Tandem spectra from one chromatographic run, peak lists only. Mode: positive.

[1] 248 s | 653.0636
89.0606 65
102.0680 17
124.0775 13
133.0869 100
144.0743 16
155.0985 15
166.0874 14
177.1124 42
199.1273 47
219.1200 15
221.1372 36
243.1524 27
295.6763 12
554.7321 11

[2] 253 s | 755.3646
268.1317 84
269.1368 15
280.1368 38
302.1585 16
343.1654 100
392.1857 14
393.2146 21
403.1949 33
445.2077 17
454.2275 15
508.2446 33
591.3128 26
753.2616 14
755.3693 30

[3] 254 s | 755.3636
133.0842 23
268.1320 100
280.1286 39
301.1499 41
343.1648 80
344.1677 41
393.2147 28
403.2031 17
465.1945 21
508.2515 37
509.2546 26
568.2773 33
591.3295 28
755.3633 71

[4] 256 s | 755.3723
164.0753 17
268.1320 73
269.1337 17
280.1359 31
285.1576 17
301.1522 54
343.1645 100
344.1708 34
345.1738 23
403.2081 24
465.2162 17
466.2352 17
591.3147 16
755.3766 32

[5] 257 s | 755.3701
268.1336 100
270.1370 12
280.1338 21
301.1534 66
303.1747 19
343.1620 56
344.1736 42
393.2125 27
445.2102 13
465.2020 13
477.0753 15
591.3116 18
593.3323 36
755.3679 25

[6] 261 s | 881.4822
434.2045 8
507.2461 18
508.2410 46
509.2600 8
515.3160 9
631.3076 44
632.3192 22
633.3253 44
634.3340 21
635.3286 9
757.4003 8
879.3965 9
879.4683 100
881.4819 91

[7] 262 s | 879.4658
343.1662 10
376.1971 15
390.2121 12
434.2027 9
448.2192 12
506.2208 9
507.2310 16
508.2443 74
509.2502 15
631.3156 69
632.3217 17
633.3292 53
634.3286 22
879.4647 100

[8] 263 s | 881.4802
343.1711 9
345.1735 7
434.2034 11
448.2239 7
507.2395 14
508.2431 53
509.2470 12
629.2960 7
631.3140 57
632.3154 27
633.3268 28
634.3342 16
879.4651 67
881.4819 100

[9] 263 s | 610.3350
148.0755 59
150.0900 26
166.0859 100
168.1021 46
273.1578 27
291.1696 87
293.1872 61
301.1555 33
464.2195 27
465.2229 25
589.3010 62
607.3151 50
608.3094 35
610.3346 36

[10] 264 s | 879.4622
434.2046 11
449.2336 10
506.2283 10
507.2256 17
508.2422 49
509.2531 26
631.3147 73
632.3146 34
633.3281 58
634.3391 23
635.3376 12
756.3869 11
757.4034 14
879.4673 100

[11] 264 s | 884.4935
343.1659 10
390.2163 10
508.2415 41
509.2422 12
562.3154 10
631.3161 9
632.3253 14
633.3223 52
634.3317 34
757.4033 10
880.4726 17
881.4781 100
882.4867 77
884.4972 15

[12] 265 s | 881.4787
343.1624 8
390.2161 6
434.2055 9
506.2327 7
507.2368 13
508.2429 44
509.2458 13
631.3113 55
632.3184 25
633.3263 43
634.3384 19
635.3349 10
879.4681 74
881.4819 100

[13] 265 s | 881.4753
343.1650 19
448.2221 10
507.2408 16
508.2456 47
509.2532 14
561.3118 9
630.3020 9
631.3143 60
632.3190 17
633.3247 45
634.3323 20
757.4064 9
879.4662 77
881.4783 100

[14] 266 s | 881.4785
390.2191 11
434.2093 11
448.2237 12
506.2206 11
507.2406 26
508.2439 45
509.2489 16
561.3054 9
631.3115 55
632.3179 23
633.3286 50
634.3289 17
879.4652 100
881.4818 98

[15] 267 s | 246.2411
88.0753 10
106.0872 6
118.9488 7
124.0736 7
124.0892 8
140.1449 6
186.0465 10
187.1432 9
202.2162 10
205.1353 10
228.2270 14
229.2344 7
246.2390 100

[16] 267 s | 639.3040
102.0675 16
124.0813 31
271.1425 15
287.1745 14
301.1568 50
302.1550 26
347.1974 13
429.1619 29
430.1722 14
431.1827 27
516.2321 26
604.2892 15
637.2852 25
639.3083 100

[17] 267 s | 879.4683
343.1646 16
390.2145 16
434.2073 10
448.2200 14
449.2361 10
506.2279 9
507.2322 18
508.2422 49
509.2444 21
631.3102 84
632.3143 27
633.3241 56
634.3321 25
879.4612 100

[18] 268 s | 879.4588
343.1750 7
391.2229 7
434.2070 11
448.2336 7
506.2214 11
507.2388 16
508.2427 54
509.2480 8
631.3138 52
632.3159 31
633.3282 41
634.3307 12
877.4485 7
879.4664 100

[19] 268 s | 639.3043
255.1471 22
257.1287 17
273.1626 22
301.1538 56
302.1579 22
329.1479 27
395.1718 28
429.1734 41
430.1716 20
431.1829 47
516.2350 30
637.2671 21
637.3116 19
639.3054 100

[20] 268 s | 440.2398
103.9307 13
124.0731 46
125.0832 22
166.0876 14
283.1465 12
305.1273 11
344.1746 11
345.1689 12
347.1838 11
379.2062 16
431.7428 10
432.2358 15
438.3130 11
440.2363 100

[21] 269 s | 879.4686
343.1685 8
390.2191 10
434.2083 20
448.2303 13
449.2335 12
506.2258 12
507.2357 26
508.2434 58
509.2476 20
631.3117 69
632.3214 26
633.3265 57
634.3323 21
879.4658 100

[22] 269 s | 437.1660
121.0288 100
122.0336 10
124.0780 17
125.0877 12
229.1323 11
271.1417 22
289.1533 56
296.1872 10
374.2053 11
379.1605 12
419.1614 17
419.2524 10
426.2444 9
434.2128 10

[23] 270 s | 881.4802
343.1634 11
434.2032 11
448.2229 11
506.2312 9
507.2426 21
508.2445 39
509.2483 11
631.3147 57
632.3188 33
633.3251 43
634.3361 16
757.3953 7
879.4681 100
881.4775 96

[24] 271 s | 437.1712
121.0269 100
124.0757 22
141.0659 10
152.0701 17
229.1320 30
271.1445 41
272.1518 12
273.1265 11
288.1438 15
289.1551 46
290.1559 14
420.1551 14
431.2360 17
437.1739 45

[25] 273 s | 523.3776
89.0611 6
113.0908 6
130.0521 6
150.1013 9
207.0813 7
276.0784 6
281.1925 7
381.6768 7
464.2244 6
488.3483 6
505.3637 19
506.3580 10
521.3673 6
523.3751 100

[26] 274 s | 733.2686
133.0863 15
155.0935 8
166.0824 9
208.9454 9
239.1150 9
276.1441 10
300.7945 8
343.1780 9
402.0748 9
507.2199 9
553.2672 10
670.3032 8
714.4009 15
733.2686 100

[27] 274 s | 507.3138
126.0870 10
168.9501 13
175.1458 11
205.1601 14
215.1770 10
217.1276 10
235.8701 12
338.0418 11
344.0938 14
357.1261 11
504.7567 10
505.2891 11
505.3320 100
507.3212 26

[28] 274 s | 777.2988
218.1035 10
252.1067 12
262.1317 12
269.1957 10
311.1551 11
360.1654 11
402.7113 13
426.2542 13
507.1747 10
522.2095 10
742.2592 10
743.3298 11
774.4057 16
777.3011 100

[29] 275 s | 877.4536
343.1656 17
434.2208 20
448.2277 16
507.2424 27
508.2466 61
513.2695 16
629.3058 35
630.2957 16
631.3093 63
632.3216 19
633.3231 24
634.3423 17
752.3627 18
877.4492 100

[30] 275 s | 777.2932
229.8087 6
285.1228 8
328.2368 9
386.0923 12
389.2399 7
419.2006 7
464.3039 8
611.2795 9
682.8997 11
715.9410 6
717.3608 8
773.3685 9
774.3699 8
777.2947 100

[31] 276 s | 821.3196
89.0600 12
157.8039 14
193.0575 11
211.1435 11
219.1254 10
243.1565 10
545.2777 10
593.3231 10
641.7723 9
799.3265 11
817.3690 19
817.4250 10
819.2687 11
821.3214 100

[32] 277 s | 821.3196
83.1184 11
124.0594 8
193.0521 17
361.0755 8
366.0468 9
373.1804 10
429.1203 8
673.0274 8
687.3888 9
741.4233 12
812.9872 10
817.3636 9
818.7799 10
821.3237 100

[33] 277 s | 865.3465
205.1036 10
258.1397 9
351.1397 8
386.0982 15
474.1480 11
483.6589 9
561.3034 18
573.2499 10
613.0172 9
836.7922 10
854.4330 11
861.3843 12
863.3850 11
865.3427 100

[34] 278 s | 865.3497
187.0890 6
194.0895 9
270.1750 6
385.1019 11
386.0959 8
436.0020 6
532.2048 6
546.7572 7
589.3129 8
622.0511 7
679.4407 7
741.3714 6
861.4075 8
865.3474 100

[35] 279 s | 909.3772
246.1106 11
385.0926 16
462.2203 13
591.3000 12
593.2405 10
643.2432 12
657.1818 11
735.2224 12
851.0073 12
905.4113 27
906.4173 15
907.4473 22
907.5277 12
909.3705 100

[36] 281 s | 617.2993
229.9202 40
245.9365 100
246.9223 41
247.9322 59
248.9169 43
287.9466 47
289.9443 65
331.9558 51
393.9703 75
415.9684 42
455.9887 45
475.9894 45
540.0037 97
558.0156 82

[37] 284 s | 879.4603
419.2007 12
497.2581 13
498.2672 16
511.2720 11
512.2745 12
513.2800 21
514.2915 12
557.2707 18
585.3127 12
629.2993 68
630.2955 18
638.3702 11
877.4544 100
879.4698 50

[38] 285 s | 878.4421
272.1143 17
299.1378 23
321.9126 17
454.2737 18
455.2605 18
464.2114 34
511.2728 30
513.2859 30
571.3265 19
629.2935 100
630.2990 70
683.3583 18
754.3771 18
866.4195 23

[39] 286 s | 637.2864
89.0576 17
209.1304 14
288.1472 12
301.1535 100
302.1598 23
303.1324 12
328.1360 24
336.0606 13
429.1766 19
430.1688 17
431.1798 59
516.2305 12
621.3062 14
637.2863 78

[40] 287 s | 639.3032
177.1123 12
257.1274 13
284.1523 13
289.1499 12
301.1535 92
302.1591 42
303.1319 14
429.1715 24
430.1710 14
431.1823 24
516.2371 12
635.7847 13
637.2870 45
639.3041 100

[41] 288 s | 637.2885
87.0438 10
124.0822 12
242.1377 10
301.1541 86
302.1582 29
303.1381 13
328.1506 14
429.1679 20
431.1900 19
509.2507 10
516.2367 14
587.3022 12
635.2715 23
637.2877 100

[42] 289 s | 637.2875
207.1129 14
229.1375 11
254.1410 11
255.1527 12
257.1315 13
269.1271 14
301.1557 90
303.1392 13
328.1424 12
329.1519 11
385.1831 13
429.1650 34
431.1767 20
637.2943 100

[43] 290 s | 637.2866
183.1313 16
210.1283 18
257.1292 34
273.1609 19
301.1519 89
302.1579 31
303.1381 17
319.1283 26
328.1409 16
429.1685 36
431.1865 14
517.2446 18
635.3474 20
637.2883 100

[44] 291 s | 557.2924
94.0411 4
131.0677 5
136.0351 4
142.9379 5
175.1313 4
201.0923 5
221.1376 5
291.1682 4
323.8483 5
325.1577 4
408.7533 5
421.2500 4
541.3899 13
557.2889 100

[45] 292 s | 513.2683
89.0596 17
124.0763 10
133.0790 9
167.1481 12
181.1691 16
247.0729 10
267.1306 9
325.2458 8
383.0407 8
395.2883 9
443.2047 13
448.7773 12
459.2142 9
513.2679 100

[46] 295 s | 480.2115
103.0536 11
124.0765 13
229.1223 13
256.1170 11
271.1509 19
288.1227 13
299.1336 17
314.3567 10
334.1915 14
393.2136 10
425.3522 10
452.2220 42
463.2097 16
480.2172 100

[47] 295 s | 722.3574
256.1211 11
299.1391 16
406.2103 12
410.2001 11
436.2138 10
497.2658 17
528.1298 10
539.2537 15
555.2543 10
583.2488 12
598.2787 100
599.2827 30
600.2791 12
722.3566 82

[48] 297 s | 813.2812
301.1525 18
592.3466 14
630.1921 22
631.1931 15
674.1795 23
675.1876 19
676.1835 22
688.1909 42
689.2047 85
690.2004 59
691.2015 51
692.2084 14
760.4556 14
813.2831 100

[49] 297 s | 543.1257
201.1616 6
337.2499 9
360.1663 11
382.0771 7
394.0970 8
396.1087 6
402.2328 6
422.0925 6
452.1026 9
486.1036 7
541.1266 100
541.2861 7
541.3824 7
543.1261 44

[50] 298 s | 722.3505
275.1529 14
299.1423 29
365.1997 15
388.8088 21
407.2010 18
479.2061 16
479.2443 18
497.2611 16
569.2520 24
596.2471 33
597.2521 17
598.2737 100
599.2927 35
722.3539 80

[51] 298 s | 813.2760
251.1290 9
525.1314 10
527.1249 10
616.1774 11
630.1881 16
632.1765 19
674.1774 27
676.1730 18
688.1927 23
689.1982 100
690.2113 44
691.2035 38
692.2079 11
813.2805 50

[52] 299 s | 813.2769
145.1064 11
525.1287 12
601.1588 11
630.1841 20
632.1770 20
674.1792 41
675.1723 11
676.1692 18
688.1911 58
689.1982 100
690.2054 60
691.1911 36
692.2044 23
813.2708 44

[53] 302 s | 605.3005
273.1223 16
299.1404 35
301.1526 14
317.1430 16
392.1960 15
393.2073 12
452.2147 49
482.3676 16
531.2803 14
543.2548 18
551.3228 13
587.2840 18
588.2961 22
605.3021 100

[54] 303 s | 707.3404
308.1597 14
339.1539 30
413.1914 25
413.2720 49
441.1732 15
457.1736 15
458.2019 25
459.1965 100
460.1949 32
461.1810 15
582.2657 26
584.2774 27
589.8062 16
707.3426 66

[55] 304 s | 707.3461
277.1460 13
297.1571 16
385.1555 19
399.1788 18
413.2322 13
413.2678 13
457.1775 35
458.1858 65
459.1946 100
460.1929 13
520.2590 16
582.2654 20
584.2819 16
707.3460 78

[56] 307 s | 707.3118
118.0836 14
194.0954 11
300.1488 11
386.2050 14
407.2343 11
441.1797 23
451.2251 14
457.1749 33
458.1815 25
460.1885 26
582.2662 22
584.2680 11
673.2825 11
707.3188 100

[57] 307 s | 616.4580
175.1347 39
227.9248 54
228.9106 59
243.9385 45
245.9357 100
246.9169 45
247.9337 55
267.9401 37
331.9563 52
351.9601 46
393.9777 40
477.9938 38
540.0021 39
599.4397 44

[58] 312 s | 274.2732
88.0816 10
151.1096 6
157.0650 10
229.0989 11
255.0739 9
272.3306 10
272.7462 6
274.2707 100

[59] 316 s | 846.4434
119.0852 80
120.0885 8
129.0566 4
135.0803 23
136.0850 3
281.1392 14
282.1397 4
415.2119 100
416.2141 26
417.2240 4
432.2397 37
433.2413 8
437.1936 74
438.1986 8

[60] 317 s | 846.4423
119.0857 37
120.0890 3
129.0567 2
135.0798 15
136.0821 2
147.0650 2
281.1389 13
415.2109 100
416.2152 28
417.2167 3
432.2385 33
433.2421 11
437.1938 47
438.1988 4

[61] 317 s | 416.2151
83.0511 1
91.0544 2
107.0859 3
117.0704 1
119.0852 100
120.0884 16
129.0540 3
133.0645 3
135.0797 18
136.0851 2
147.0645 2
281.1427 3
416.2141 3

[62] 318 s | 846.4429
119.0851 65
120.0880 5
129.0530 4
135.0799 28
147.0643 4
281.1396 17
282.1383 4
415.2113 100
416.2157 33
417.2188 4
432.2347 33
433.2458 10
437.1940 55
438.2048 6

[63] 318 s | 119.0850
116.3279 16
119.0862 100

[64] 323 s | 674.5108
89.0563 22
117.0927 57
131.0686 38
175.1325 20
190.1212 24
265.1615 21
343.1326 45
343.1715 21
357.1506 41
587.2932 22
648.3425 24
655.4323 22
671.3676 26
674.5085 100

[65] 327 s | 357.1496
107.0722 7
117.0933 8
123.1141 7
127.1099 7
141.1444 6
147.1123 7
168.0346 7
274.1399 7
323.2175 7
331.1995 7
332.3203 8
334.2080 6
339.2301 10
357.1460 100

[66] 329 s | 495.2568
163.1481 18
175.1443 24
184.0732 16
221.1873 13
344.2348 11
355.2201 16
405.1604 10
434.1796 11
435.2223 11
436.2377 10
474.3745 10
493.2816 12
493.5367 10
495.2565 100

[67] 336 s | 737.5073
157.1019 9
163.1166 9
185.1116 8
265.2607 10
269.1295 9
283.1676 9
286.2007 8
354.1840 10
499.2956 9
529.3068 8
659.3669 8
699.2959 8
729.3212 8
737.5002 100

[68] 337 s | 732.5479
115.0791 36
117.0844 53
175.1312 83
217.1916 39
303.1720 40
314.0369 35
400.1226 39
409.7026 41
566.2087 35
581.2390 39
653.3036 35
706.2327 34
730.3570 36
732.5556 100

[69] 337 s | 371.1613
84.0799 7
87.0456 6
104.0616 5
107.0507 5
163.1067 6
191.1398 6
222.9805 5
277.0082 9
345.1984 6
346.2097 6
348.9977 16
353.1647 13
354.1658 6
371.1632 100

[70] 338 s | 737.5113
117.0936 4
155.0722 2
171.1144 2
177.1123 4
213.1732 2
215.1206 2
301.1415 2
406.1742 2
546.1250 2
587.2787 2
681.3474 2
735.3270 3
735.4781 2
737.5023 100

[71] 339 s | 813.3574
124.0827 11
156.0943 11
232.9664 12
383.1588 10
461.2129 12
573.2833 25
693.3394 10
695.3204 11
747.3368 10
752.3425 22
753.3246 18
810.3904 18
811.3694 43
813.3561 100

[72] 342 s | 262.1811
132.0569 7
151.1131 4
163.1491 7
173.0829 7
215.1198 6
229.1440 23
230.1496 7
244.1677 52
245.1686 6
246.1681 6
247.1106 4
258.9999 6
260.1656 5
262.1821 100

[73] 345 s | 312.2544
100.0449 44
105.0723 77
141.1301 77
149.1321 56
172.0695 59
203.1577 69
209.1918 69
237.2254 51
272.1548 62
290.2256 92
293.2238 100
293.2660 46
299.9699 41
310.2169 44

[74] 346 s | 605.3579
133.0605 40
133.0846 18
173.0536 23
177.1124 29
179.0362 44
190.0798 100
191.0826 15
256.2625 85
313.2461 15
365.2856 24
388.2936 24
416.2809 40
479.3311 15
603.3851 19

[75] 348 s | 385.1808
84.0081 6
135.0819 7
154.1242 7
161.1261 6
205.0973 7
214.1263 7
240.9783 9
271.1447 6
294.2411 7
305.1191 7
359.2315 7
360.2134 10
383.3640 8
385.1794 100

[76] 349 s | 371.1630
81.0698 10
94.0309 7
109.0983 9
133.1008 7
224.9698 8
232.9975 6
241.0975 12
321.2462 9
329.1654 6
340.0066 7
345.2104 7
346.2101 7
369.2738 10
371.1638 100

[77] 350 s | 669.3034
133.0867 5
145.1039 3
157.0916 3
227.1757 12
287.8427 3
359.2188 3
489.2446 5
527.3043 3
547.2932 3
549.2673 6
607.3060 4
609.2931 21
667.3309 5
669.3108 100

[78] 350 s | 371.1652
95.0869 7
147.1140 11
172.1227 6
190.9744 5
222.0925 7
239.1031 5
313.0437 7
313.9445 5
326.2999 5
337.2234 5
346.2192 9
348.2166 7
369.2585 10
371.1610 100

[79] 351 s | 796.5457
97.0985 10
119.0883 9
143.0860 14
157.1014 9
334.1883 12
411.1942 11
450.2550 10
454.2382 9
455.1732 9
573.1903 9
587.2568 11
793.5558 11
794.2682 10
796.5444 100

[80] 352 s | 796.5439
102.0669 63
168.1074 82
175.1333 58
192.1850 63
199.1307 100
355.2028 62
371.1593 73
385.1841 60
431.9533 62
517.4718 82
676.3871 67
731.3367 80
793.4907 82
794.0264 68

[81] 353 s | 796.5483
103.0369 5
114.1404 5
118.0963 4
278.1699 5
315.1493 5
467.3342 6
615.3151 5
636.3807 5
642.2479 4
654.5791 5
715.5161 7
792.5580 5
793.4725 8
796.5469 100

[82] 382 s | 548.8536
85.1024 52
89.0602 75
90.0641 35
121.0658 40
133.0850 100
144.0763 69
163.1147 41
177.1154 36
221.1386 33
254.1394 31
291.2304 53
540.3401 65
540.8411 66
548.8609 54

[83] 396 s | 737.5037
89.0601 1
133.0861 2
134.0916 1
177.1163 1
259.2099 1
291.2328 1
321.2175 1
343.2102 1
677.3792 1
678.3491 1
733.5425 2
735.4605 2
735.5587 1
737.5021 100

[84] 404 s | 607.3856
89.0596 10
102.0679 14
117.0924 13
133.0856 20
177.1127 28
221.1356 13
514.5781 10
587.4112 11
603.8857 12
604.3764 19
604.9125 34
605.3654 16
605.4122 34
607.3857 100

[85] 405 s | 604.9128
80.0554 20
89.0600 42
121.0636 21
177.1167 39
180.1073 20
221.1377 21
235.7986 19
276.1533 25
357.1985 19
593.8657 24
593.9105 24
596.9104 20
603.3524 29
604.9108 100

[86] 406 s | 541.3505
89.0598 17
133.0853 29
177.1129 19
186.1229 5
210.1196 7
221.1338 7
232.1280 7
530.3509 7
530.8531 14
538.3300 8
538.8680 9
539.0734 5
539.3702 8
541.3462 100

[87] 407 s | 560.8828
89.0607 100
133.0856 67
137.1273 22
177.1136 58
221.1393 26
254.1420 24
377.2242 22
461.2701 35
461.3052 27
552.3638 84
552.8654 29
558.4063 23
559.3369 26
560.8786 59

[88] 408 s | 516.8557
85.1026 53
89.0590 100
117.0901 36
133.0869 73
144.0790 26
177.1132 48
186.1272 30
188.1059 32
221.1371 29
232.1252 26
417.2407 68
506.3658 25
508.3431 66
516.8543 68

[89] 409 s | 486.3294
89.0582 100
133.0850 62
144.0765 30
166.0920 41
177.1133 32
210.1208 24
221.1380 33
243.1585 20
255.2315 29
301.2197 21
384.2375 45
392.7439 20
395.2321 24
466.3932 23

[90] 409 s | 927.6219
133.0841 3
199.1470 2
271.2545 1
505.3323 2
625.3616 2
805.4340 4
865.4585 4
923.5168 2
923.6681 9
924.5051 3
924.6870 2
925.3956 2
925.4753 18
927.6221 100

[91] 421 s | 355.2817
96.0170 6
118.0765 7
119.0871 5
137.1348 7
142.9687 5
173.0983 6
183.1518 5
209.1115 5
251.2762 6
313.2914 16
331.3138 13
331.8913 5
332.3025 10
355.2801 100

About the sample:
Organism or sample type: Homo sapiens
Acquired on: maXis impact HD
Study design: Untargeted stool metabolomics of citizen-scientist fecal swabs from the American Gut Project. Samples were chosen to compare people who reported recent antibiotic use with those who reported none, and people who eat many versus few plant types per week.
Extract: 90% ethanol-water
Method: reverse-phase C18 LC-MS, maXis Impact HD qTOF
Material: stool (fecal swab)
Study: American Gut Phase 1 - Metabolomics
